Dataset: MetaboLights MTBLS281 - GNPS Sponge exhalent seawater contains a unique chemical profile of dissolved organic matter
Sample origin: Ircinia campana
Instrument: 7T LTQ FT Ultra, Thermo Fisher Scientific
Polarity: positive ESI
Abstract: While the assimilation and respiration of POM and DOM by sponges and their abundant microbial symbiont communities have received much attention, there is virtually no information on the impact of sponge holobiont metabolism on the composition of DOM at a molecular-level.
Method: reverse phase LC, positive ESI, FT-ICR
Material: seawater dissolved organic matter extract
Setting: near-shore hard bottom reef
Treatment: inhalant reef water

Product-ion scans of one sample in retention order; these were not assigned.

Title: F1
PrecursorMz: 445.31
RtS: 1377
mz: [203.140, 348.293, 364.103, 365.306, 372.731, 398.297, 399.207, 401.264, 404.186, 409.268, 413.153, 415.228, 416.123, 417.214, 426.269, 427.172, 428.282, 431.120]
intensity: [7, 5, 6, 6, 7, 5, 7, 12, 9, 9, 5, 7, 9, 6, 7, 100, 15, 7]

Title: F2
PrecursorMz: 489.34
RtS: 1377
mz: [247.118, 255.111, 283.113, 343.331, 361.087, 401.309, 425.067, 435.331, 443.822, 445.038, 452.954, 453.468, 454.264, 457.047, 459.158, 471.102, 472.165, 479.716]
intensity: [6, 5, 5, 5, 9, 7, 7, 10, 5, 9, 23, 6, 8, 7, 16, 100, 22, 7]

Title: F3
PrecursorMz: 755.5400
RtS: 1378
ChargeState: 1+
mz: [391.432, 521.835, 527.145, 572.468, 665.150, 677.254, 683.098, 695.132, 695.637, 696.405, 701.550, 710.370, 711.631, 712.565, 720.097, 725.295, 737.056, 738.275]
intensity: [8, 8, 5, 14, 5, 5, 5, 9, 6, 100, 8, 5, 7, 5, 5, 13, 55, 32]

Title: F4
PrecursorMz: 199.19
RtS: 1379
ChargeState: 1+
mz: [68.993, 80.948, 83.997, 94.982, 96.000, 97.119, 98.009, 99.075, 110.979, 112.011, 121.984, 139.005, 153.009, 157.039, 157.903, 171.146, 181.033, 181.981]
intensity: [11, 11, 8, 8, 13, 9, 14, 12, 14, 11, 8, 11, 16, 15, 7, 18, 100, 14]

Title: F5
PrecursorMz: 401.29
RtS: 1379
mz: [257.293, 273.158, 289.117, 311.099, 321.120, 327.070, 337.236, 341.229, 343.322, 355.321, 356.299, 365.110, 371.280, 373.344, 382.673, 383.238, 384.152, 385.069]
intensity: [8, 8, 8, 8, 10, 9, 14, 19, 9, 13, 12, 17, 8, 17, 12, 100, 34, 5]

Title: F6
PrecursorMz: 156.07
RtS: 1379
mz: [73.050, 95.896, 109.925, 111.934, 113.953, 128.117, 137.946, 138.914]
intensity: [6, 8, 41, 5, 60, 14, 100, 5]

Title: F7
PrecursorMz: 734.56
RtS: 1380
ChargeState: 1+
mz: [343.259, 417.970, 431.931, 440.260, 498.390, 507.019, 509.035, 616.733, 636.495, 663.599, 675.244, 677.234, 686.291, 689.938, 698.774, 704.475, 716.260, 717.161]
intensity: [30, 26, 23, 20, 43, 31, 23, 20, 18, 25, 15, 20, 57, 32, 42, 29, 100, 21]

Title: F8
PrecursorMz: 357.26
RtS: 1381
mz: [254.230, 255.188, 256.175, 275.269, 285.065, 298.258, 302.296, 309.191, 311.119, 313.380, 314.262, 321.248, 328.235, 329.193, 330.195, 338.211, 339.092, 340.151]
intensity: [7, 5, 5, 5, 7, 12, 5, 8, 9, 11, 6, 8, 5, 8, 5, 7, 100, 20]

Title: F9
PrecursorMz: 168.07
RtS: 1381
mz: [95.994, 97.952, 109.077, 123.925, 124.907, 125.984, 126.921, 136.079, 138.044, 139.952, 150.002, 150.998]
intensity: [8, 20, 15, 24, 9, 100, 10, 5, 50, 20, 58, 13]

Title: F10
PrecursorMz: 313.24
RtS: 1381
mz: [145.129, 196.899, 221.094, 239.116, 253.308, 254.836, 267.005, 277.179, 285.319, 295.136, 296.034]
intensity: [5, 4, 4, 5, 9, 6, 22, 10, 10, 100, 13]

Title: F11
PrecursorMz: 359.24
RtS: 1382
mz: [213.010, 251.249, 267.152, 271.139, 275.004, 276.296, 285.047, 299.171, 301.187, 313.041, 314.270, 315.261, 319.164, 323.047, 329.286, 340.246, 341.092, 342.105]
intensity: [6, 10, 7, 6, 7, 7, 7, 10, 10, 6, 9, 18, 10, 25, 6, 11, 100, 40]

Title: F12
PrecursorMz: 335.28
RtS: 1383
mz: [133.119, 151.061, 177.056, 195.049, 271.080, 273.044, 275.088, 281.220, 289.029, 290.118, 291.271, 292.026, 299.228, 303.227, 305.085, 307.181, 317.106, 318.184]
intensity: [7, 4, 7, 39, 6, 11, 6, 5, 22, 8, 6, 5, 8, 4, 6, 10, 100, 19]

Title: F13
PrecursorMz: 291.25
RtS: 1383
mz: [89.029, 133.027, 150.972, 205.241, 229.249, 231.114, 232.111, 233.252, 245.240, 246.154, 247.253, 249.040, 255.305, 261.012, 263.233, 264.100, 273.079, 274.188]
intensity: [7, 17, 67, 5, 11, 12, 6, 6, 8, 12, 15, 12, 12, 9, 6, 7, 100, 25]

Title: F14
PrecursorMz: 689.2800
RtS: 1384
mz: [260.080, 304.270, 323.336, 465.169, 553.259, 571.985, 601.479, 609.744, 613.283, 628.999, 630.393, 639.291, 643.010, 644.512, 653.503, 671.076, 671.587, 672.232]
intensity: [14, 12, 18, 12, 21, 13, 53, 14, 20, 17, 20, 16, 28, 15, 26, 100, 18, 22]

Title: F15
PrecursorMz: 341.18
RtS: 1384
mz: [229.110, 280.223, 285.055, 295.125, 296.252, 305.117, 323.125]
intensity: [11, 4, 100, 4, 5, 5, 29]

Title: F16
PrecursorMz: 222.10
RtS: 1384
mz: [121.060, 148.087, 161.065, 163.174, 164.107, 166.145, 176.106, 178.159, 179.053, 180.101, 180.908, 192.113, 193.959, 203.119, 203.968, 205.007, 207.115]
intensity: [5, 17, 7, 5, 4, 12, 13, 16, 7, 14, 5, 5, 14, 11, 100, 13, 8]

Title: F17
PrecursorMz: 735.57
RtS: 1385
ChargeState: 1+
mz: [257.168, 291.198, 357.159, 491.234, 572.680, 576.965, 600.908, 609.546, 610.534, 672.476, 673.427, 689.478, 691.457, 692.313, 694.899, 699.013, 704.260, 717.143]
intensity: [15, 13, 14, 16, 15, 35, 14, 25, 14, 19, 25, 14, 37, 29, 23, 38, 22, 100]

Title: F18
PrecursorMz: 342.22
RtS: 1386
mz: [175.062, 211.050, 285.050, 286.168, 288.256, 324.194]
intensity: [11, 5, 5, 6, 32, 100]

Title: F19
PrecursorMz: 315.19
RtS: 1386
mz: [197.090, 216.956, 227.133, 237.163, 240.937, 251.206, 255.113, 261.223, 269.243, 270.126, 271.054, 273.121, 279.073, 283.063, 285.174, 287.151, 297.055, 298.261]
intensity: [6, 5, 6, 5, 35, 5, 5, 7, 20, 5, 5, 7, 12, 14, 9, 9, 100, 11]

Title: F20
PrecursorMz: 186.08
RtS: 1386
mz: [125.969, 126.969, 129.993, 137.966, 140.177, 143.950, 168.042]
intensity: [30, 7, 8, 7, 4, 30, 100]

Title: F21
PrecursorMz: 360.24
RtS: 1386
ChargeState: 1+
mz: [216.228, 260.276, 268.188, 270.291, 274.331, 280.218, 300.234, 302.031, 314.153, 315.153, 316.208, 318.205, 319.027, 325.224, 327.834, 341.320, 342.171, 343.109]
intensity: [13, 9, 100, 9, 13, 9, 17, 12, 12, 16, 23, 9, 16, 9, 9, 26, 100, 42]

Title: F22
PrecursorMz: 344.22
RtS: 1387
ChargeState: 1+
mz: [175.040, 213.015, 288.244, 289.329, 325.158, 326.199]
intensity: [12, 5, 24, 5, 14, 100]

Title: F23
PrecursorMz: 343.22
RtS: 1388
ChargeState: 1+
mz: [175.092, 176.034, 211.075, 288.194, 289.305, 324.226, 325.202]
intensity: [16, 5, 7, 27, 16, 100, 67]

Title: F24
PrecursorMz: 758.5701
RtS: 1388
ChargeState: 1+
mz: [316.065, 374.340, 407.429, 431.116, 528.982, 657.781, 668.139, 686.492, 688.281, 697.435, 698.911, 699.448, 712.917, 717.521, 722.910, 729.526, 741.503, 742.350]
intensity: [54, 31, 38, 20, 33, 30, 17, 31, 17, 14, 24, 21, 27, 20, 51, 29, 100, 91]

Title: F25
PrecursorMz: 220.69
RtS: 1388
mz: [137.002, 147.983, 160.067, 162.041, 164.083, 173.955, 175.162, 176.022, 177.074, 178.147, 178.953, 179.952, 190.016, 192.192, 193.091, 201.968, 203.087, 204.126]
intensity: [7, 7, 9, 9, 15, 8, 30, 25, 23, 25, 22, 7, 8, 15, 14, 87, 100, 33]

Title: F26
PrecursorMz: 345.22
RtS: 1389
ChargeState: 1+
mz: [175.098, 176.090, 213.076, 288.212, 289.230, 326.156, 327.154, 328.109]
intensity: [12, 8, 8, 20, 26, 72, 100, 4]

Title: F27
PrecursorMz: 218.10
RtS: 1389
mz: [126.009, 138.088, 144.042, 147.076, 158.024, 162.035, 167.958, 172.106, 174.070, 176.006, 177.037, 182.085, 185.934, 189.033, 190.079, 199.970, 201.037, 203.150]
intensity: [41, 10, 6, 9, 7, 8, 90, 8, 8, 21, 17, 10, 39, 12, 25, 100, 11, 13]

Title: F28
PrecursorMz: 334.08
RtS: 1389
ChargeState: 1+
mz: [244.258, 271.040, 272.228, 276.217, 277.040, 287.173, 288.118, 289.036, 290.113, 291.272, 292.061, 298.245, 301.255, 304.924, 306.223, 315.223, 316.229, 317.141]
intensity: [10, 7, 11, 9, 10, 8, 22, 19, 18, 10, 8, 15, 7, 10, 35, 56, 100, 15]

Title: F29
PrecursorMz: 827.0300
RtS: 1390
mz: [425.228, 540.035, 545.250, 584.502, 609.627, 613.165, 723.577, 747.545, 758.520, 765.142, 772.556, 778.297, 781.968, 782.623, 785.844, 791.639, 808.807, 809.411]
intensity: [48, 16, 25, 54, 36, 42, 32, 15, 38, 53, 33, 39, 100, 81, 36, 36, 46, 47]

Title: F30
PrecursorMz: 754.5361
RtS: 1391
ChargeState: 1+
mz: [571.376, 658.693, 695.333, 718.383, 721.957, 724.549, 736.105, 737.508]
intensity: [19, 9, 100, 5, 4, 4, 12, 16]

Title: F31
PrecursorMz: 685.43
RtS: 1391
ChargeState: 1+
mz: [228.164, 231.187, 303.231, 397.401, 415.973, 509.229, 566.148, 623.484, 624.155, 626.385, 627.214, 649.046, 650.254, 654.997, 657.301, 666.575, 667.108, 667.695]
intensity: [16, 8, 9, 8, 11, 14, 12, 12, 10, 11, 10, 10, 11, 15, 10, 15, 100, 11]

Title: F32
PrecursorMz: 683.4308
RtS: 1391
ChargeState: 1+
mz: [467.316, 523.405, 543.450, 554.940, 601.598, 620.140, 620.928, 622.617, 630.235, 638.912, 639.739, 646.465, 648.234, 664.450, 665.218, 666.239, 673.995, 674.686]
intensity: [9, 14, 11, 10, 14, 30, 9, 19, 15, 13, 22, 16, 9, 12, 100, 27, 36, 9]

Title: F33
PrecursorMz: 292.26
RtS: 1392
mz: [219.125, 228.239, 230.099, 235.953, 246.047, 247.159, 248.056, 249.167, 256.166, 264.104, 274.117, 275.084]
intensity: [100, 4, 4, 5, 7, 4, 6, 4, 4, 12, 57, 20]

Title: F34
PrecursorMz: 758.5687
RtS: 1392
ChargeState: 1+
mz: [359.157, 389.309, 391.195, 426.261, 459.239, 586.279, 598.295, 613.973, 676.177, 679.322, 701.452, 710.297, 722.332, 727.810, 731.403, 740.577, 741.202, 749.542]
intensity: [50, 41, 84, 75, 35, 33, 43, 40, 41, 49, 56, 53, 42, 48, 45, 100, 51, 84]

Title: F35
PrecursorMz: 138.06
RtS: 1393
mz: [68.956, 81.951, 94.984, 96.081, 96.965, 110.075, 111.107, 120.026, 121.000, 123.095]
intensity: [6, 17, 7, 100, 39, 26, 12, 41, 14, 5]

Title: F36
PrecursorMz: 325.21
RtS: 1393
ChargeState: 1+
mz: [176.119, 239.209, 261.062, 265.160, 266.143, 268.137, 269.213, 279.182, 289.222, 295.025, 304.892, 307.107, 308.194]
intensity: [5, 5, 6, 6, 5, 25, 100, 13, 20, 6, 6, 66, 9]

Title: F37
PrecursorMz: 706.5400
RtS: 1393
mz: [319.239, 336.408, 364.849, 408.261, 440.277, 452.115, 479.444, 489.317, 498.981, 600.141, 626.515, 644.221, 659.899, 663.248, 670.087, 674.991, 688.177, 689.262]
intensity: [19, 11, 12, 16, 9, 12, 23, 10, 13, 13, 10, 11, 20, 10, 39, 17, 100, 97]

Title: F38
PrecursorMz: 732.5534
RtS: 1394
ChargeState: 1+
mz: [476.408, 496.595, 511.996, 531.118, 600.337, 617.289, 619.297, 626.064, 644.248, 670.116, 671.265, 688.412, 696.080, 702.590, 704.912, 714.005, 714.540, 715.253]
intensity: [30, 100, 28, 53, 20, 28, 34, 28, 48, 31, 37, 31, 51, 47, 26, 92, 78, 34]

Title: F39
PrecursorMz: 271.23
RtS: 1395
mz: [171.115, 196.066, 200.911, 211.090, 212.123, 213.012, 215.153, 225.229, 226.074, 227.015, 228.072, 229.003, 230.052, 235.163, 242.987, 244.085, 253.083, 254.091]
intensity: [8, 5, 9, 10, 5, 4, 6, 11, 6, 14, 5, 11, 5, 8, 17, 6, 100, 16]

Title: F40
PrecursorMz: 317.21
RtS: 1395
mz: [239.018, 243.194, 253.121, 257.209, 271.132, 272.895, 275.160, 281.085, 289.235, 299.122, 300.264]
intensity: [9, 4, 10, 15, 16, 5, 4, 9, 11, 100, 6]

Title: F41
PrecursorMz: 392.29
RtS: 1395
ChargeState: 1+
mz: [149.010, 149.982, 167.107, 176.047, 179.140, 265.970, 324.272, 329.192, 338.249, 346.094, 347.081, 348.157, 356.099, 362.159, 363.972, 365.047, 374.129, 375.201]
intensity: [60, 14, 26, 17, 14, 23, 28, 43, 16, 43, 29, 38, 32, 20, 26, 15, 100, 36]

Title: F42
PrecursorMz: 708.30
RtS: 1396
mz: [306.028, 341.138, 432.986, 452.310, 499.101, 511.081, 575.977, 592.648, 593.159, 606.362, 608.391, 636.302, 662.163, 672.444, 680.163, 689.584, 690.190, 690.702]
intensity: [11, 15, 16, 25, 18, 15, 13, 16, 16, 23, 19, 18, 26, 14, 25, 100, 48, 35]

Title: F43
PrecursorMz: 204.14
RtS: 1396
mz: [125.980, 138.066, 143.963, 162.090, 167.925, 176.037, 185.965, 187.090, 189.057]
intensity: [57, 13, 5, 4, 35, 7, 100, 5, 12]

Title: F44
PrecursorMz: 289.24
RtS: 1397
mz: [187.198, 189.131, 190.145, 217.065, 218.222, 219.136, 228.159, 229.153, 230.079, 233.085, 243.134, 244.180, 245.148, 246.046, 253.098, 261.026, 271.098, 272.186]
intensity: [7, 6, 6, 6, 7, 10, 8, 11, 7, 6, 11, 7, 16, 12, 6, 18, 100, 25]

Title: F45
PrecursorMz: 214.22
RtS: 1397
mz: [101.898, 116.043, 128.064, 130.161, 140.077, 154.106, 158.103, 166.149, 168.069, 171.167, 172.091, 172.988, 178.104, 184.208, 186.010, 187.160, 196.059, 196.943]
intensity: [21, 10, 8, 11, 9, 14, 41, 9, 32, 7, 25, 46, 11, 9, 22, 18, 100, 16]

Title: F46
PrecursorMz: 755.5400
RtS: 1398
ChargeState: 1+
mz: [326.925, 402.170, 449.343, 499.505, 512.284, 572.718, 655.313, 677.140, 695.414, 696.361, 711.362, 719.007, 719.590, 720.416, 725.233, 737.090, 738.202]
intensity: [8, 6, 4, 5, 13, 17, 6, 8, 13, 100, 11, 11, 5, 8, 4, 50, 25]

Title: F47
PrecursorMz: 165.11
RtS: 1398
mz: [82.997, 118.956, 119.997, 121.066, 122.019, 123.059, 124.052, 137.078, 147.039, 148.158]
intensity: [26, 9, 7, 4, 8, 17, 55, 18, 32, 100]

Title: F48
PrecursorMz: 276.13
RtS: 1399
mz: [175.210, 185.911, 187.161, 204.099, 206.148, 214.121, 230.217, 231.180, 232.063, 234.174, 248.248, 257.105, 258.128, 259.242, 261.237]
intensity: [5, 9, 5, 4, 4, 4, 16, 7, 10, 11, 11, 5, 100, 9, 5]

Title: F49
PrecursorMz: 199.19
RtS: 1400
mz: [66.900, 69.029, 70.057, 80.955, 86.123, 97.045, 104.911, 108.013, 111.060, 121.059, 122.106, 153.150, 154.999, 157.078, 162.899, 171.013, 181.011, 181.924]
intensity: [7, 7, 6, 10, 7, 13, 9, 7, 6, 8, 8, 25, 7, 18, 8, 17, 100, 10]

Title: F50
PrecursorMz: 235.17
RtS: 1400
mz: [179.081, 191.139, 217.090]
intensity: [100, 4, 15]

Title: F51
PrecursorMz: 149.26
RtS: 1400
mz: [80.032, 93.097, 103.090, 107.045, 107.953, 121.033, 122.042, 131.120, 132.025]
intensity: [5, 15, 11, 56, 37, 100, 18, 27, 6]

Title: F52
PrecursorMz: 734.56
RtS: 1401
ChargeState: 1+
mz: [322.073, 345.371, 417.870, 444.139, 518.073, 521.453, 585.170, 599.832, 611.367, 636.183, 637.153, 653.913, 666.596, 691.284, 698.237, 705.209, 716.321, 717.434]
intensity: [12, 21, 7, 12, 15, 8, 14, 16, 9, 14, 12, 11, 20, 12, 37, 8, 100, 30]

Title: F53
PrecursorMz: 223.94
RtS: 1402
mz: [109.013, 162.986, 163.897, 165.050, 167.073, 177.008, 178.101, 179.098, 179.941, 181.113, 182.012, 182.925, 188.195, 195.084, 196.063, 205.068, 206.017, 207.158]
intensity: [7, 38, 15, 39, 8, 33, 33, 12, 11, 20, 16, 50, 8, 15, 20, 100, 90, 15]

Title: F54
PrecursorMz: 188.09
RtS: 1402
mz: [126.092, 127.982, 142.026, 146.037, 152.096, 156.058, 157.833, 159.065, 160.041, 161.134, 168.091, 169.947, 173.170]
intensity: [56, 10, 8, 12, 6, 13, 6, 7, 6, 5, 5, 100, 6]

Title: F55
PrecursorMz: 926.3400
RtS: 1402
mz: [691.993, 698.405, 802.366, 851.159, 862.943, 865.887, 872.531, 879.755, 882.480, 890.198, 907.637, 908.234, 908.779, 909.365]
intensity: [56, 28, 28, 39, 67, 56, 17, 34, 31, 19, 58, 100, 27, 16]

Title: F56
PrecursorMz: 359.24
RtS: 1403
mz: [202.157, 279.252, 295.101, 297.169, 299.332, 300.295, 301.340, 313.160, 314.176, 316.769, 317.339, 323.261, 328.902, 330.374, 331.279, 340.255, 341.058, 342.173]
intensity: [11, 12, 8, 8, 15, 13, 10, 15, 10, 12, 10, 15, 8, 9, 11, 16, 100, 38]

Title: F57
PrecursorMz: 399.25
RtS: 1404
mz: [199.045, 299.130, 381.042]
intensity: [20, 100, 15]

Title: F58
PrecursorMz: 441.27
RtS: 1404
mz: [203.184, 248.212, 284.199, 312.192, 326.124, 377.056, 379.288, 381.323, 382.396, 395.206, 397.260, 402.385, 405.198, 412.240, 422.207, 423.099, 424.174, 431.843]
intensity: [10, 6, 5, 6, 5, 6, 7, 11, 7, 14, 31, 9, 6, 5, 7, 100, 32, 9]

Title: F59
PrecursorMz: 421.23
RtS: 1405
mz: [146.888, 202.851, 221.046, 321.145, 377.170, 402.302, 403.177, 404.363]
intensity: [14, 5, 7, 100, 4, 6, 24, 5]

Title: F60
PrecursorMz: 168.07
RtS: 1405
mz: [98.074, 108.985, 124.035, 124.965, 125.978, 126.892, 137.963, 140.045, 150.104, 150.929]
intensity: [10, 5, 26, 5, 100, 7, 42, 26, 34, 13]

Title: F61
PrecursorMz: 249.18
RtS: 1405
mz: [137.100, 189.235, 191.005, 193.068, 203.230, 204.154, 207.212, 213.113, 221.078, 231.078, 231.917]
intensity: [6, 8, 4, 100, 9, 4, 10, 5, 7, 56, 11]

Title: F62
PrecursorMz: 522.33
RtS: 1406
mz: [252.149, 307.143, 325.402, 345.305, 362.244, 391.348, 416.259, 435.175, 463.229, 476.228, 477.846, 479.436, 485.822, 492.120, 494.182, 504.173, 505.083, 513.067]
intensity: [6, 13, 7, 13, 6, 8, 7, 6, 8, 12, 11, 15, 6, 21, 12, 100, 28, 30]

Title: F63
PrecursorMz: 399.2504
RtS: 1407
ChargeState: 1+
mz: [199.017, 200.090, 299.155, 300.100, 336.211, 352.265, 356.201, 382.131, 383.083]
intensity: [24, 7, 50, 100, 5, 4, 6, 31, 23]

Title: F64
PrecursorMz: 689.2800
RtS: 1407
mz: [225.848, 379.269, 449.081, 490.863, 496.465, 541.358, 589.491, 621.044, 623.241, 632.485, 634.835, 645.323, 653.260, 659.517, 662.331, 669.550, 670.251, 671.112]
intensity: [12, 12, 14, 12, 17, 21, 9, 21, 11, 10, 11, 24, 12, 12, 10, 14, 74, 100]

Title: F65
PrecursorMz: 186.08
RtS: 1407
mz: [98.010, 125.925, 126.970, 138.056, 139.880, 141.946, 144.037, 158.092, 168.013]
intensity: [5, 16, 5, 7, 8, 4, 28, 5, 100]

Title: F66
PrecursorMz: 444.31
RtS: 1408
mz: [323.313, 372.370, 373.403, 382.044, 383.380, 386.254, 390.059, 398.074, 399.112, 400.156, 407.475, 409.258, 412.174, 426.162, 427.205]
intensity: [5, 4, 5, 5, 6, 6, 7, 8, 100, 5, 4, 5, 5, 44, 33]

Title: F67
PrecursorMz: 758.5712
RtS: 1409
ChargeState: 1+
mz: [263.086, 352.118, 375.982, 427.502, 475.413, 487.309, 584.994, 598.489, 616.468, 634.703, 663.133, 688.193, 705.164, 710.344, 713.454, 716.209, 741.042, 742.167]
intensity: [12, 18, 12, 19, 18, 22, 55, 15, 20, 14, 18, 24, 16, 13, 15, 34, 100, 26]

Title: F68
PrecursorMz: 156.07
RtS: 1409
mz: [60.003, 74.017, 95.949, 109.902, 113.995, 114.839, 137.915, 139.058]
intensity: [7, 6, 19, 46, 59, 5, 100, 10]

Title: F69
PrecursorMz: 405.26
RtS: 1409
mz: [171.173, 217.208, 281.060, 290.844, 293.001, 294.200, 305.113, 318.933, 343.176, 347.289, 361.117, 369.104, 373.170, 377.134, 381.986, 386.362, 387.146, 388.027]
intensity: [5, 6, 14, 6, 34, 7, 14, 8, 10, 10, 18, 28, 10, 5, 6, 5, 100, 32]

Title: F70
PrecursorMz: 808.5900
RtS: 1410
mz: [310.382, 390.447, 395.007, 406.034, 410.399, 436.222, 487.208, 520.997, 604.225, 657.955, 686.961, 718.116, 724.653, 728.253, 751.090, 763.970, 790.138, 790.655]
intensity: [17, 26, 30, 13, 27, 41, 16, 19, 45, 20, 54, 26, 45, 15, 17, 37, 100, 80]

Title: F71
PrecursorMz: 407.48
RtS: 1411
mz: [133.976, 291.180, 305.269, 347.191, 359.000, 361.108, 361.787, 362.328, 363.021, 364.169, 365.207, 371.063, 371.966, 374.872, 377.207, 379.056, 389.085, 390.129]
intensity: [5, 6, 5, 4, 5, 8, 5, 5, 21, 9, 4, 14, 5, 15, 9, 11, 100, 35]

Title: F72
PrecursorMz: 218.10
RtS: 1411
mz: [125.865, 137.974, 159.087, 167.970, 172.048, 174.948, 176.074, 176.927, 182.113, 186.017, 188.991, 190.165, 191.208, 199.990, 200.995, 202.184, 202.934, 204.113]
intensity: [33, 8, 7, 100, 13, 9, 33, 36, 12, 67, 8, 16, 9, 95, 16, 8, 7, 8]

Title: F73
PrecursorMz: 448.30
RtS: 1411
mz: [297.093, 304.110, 306.290, 315.221, 346.360, 360.080, 388.063, 389.099, 401.394, 402.015, 404.184, 412.462, 413.135, 416.262, 421.146, 429.708, 430.235, 431.251]
intensity: [100, 15, 16, 37, 15, 47, 29, 17, 13, 16, 17, 13, 16, 15, 18, 68, 100, 69]

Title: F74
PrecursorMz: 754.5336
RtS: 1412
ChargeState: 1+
mz: [498.180, 549.561, 571.377, 695.330, 711.095, 736.260, 736.982, 745.219]
intensity: [5, 7, 12, 100, 6, 19, 5, 4]
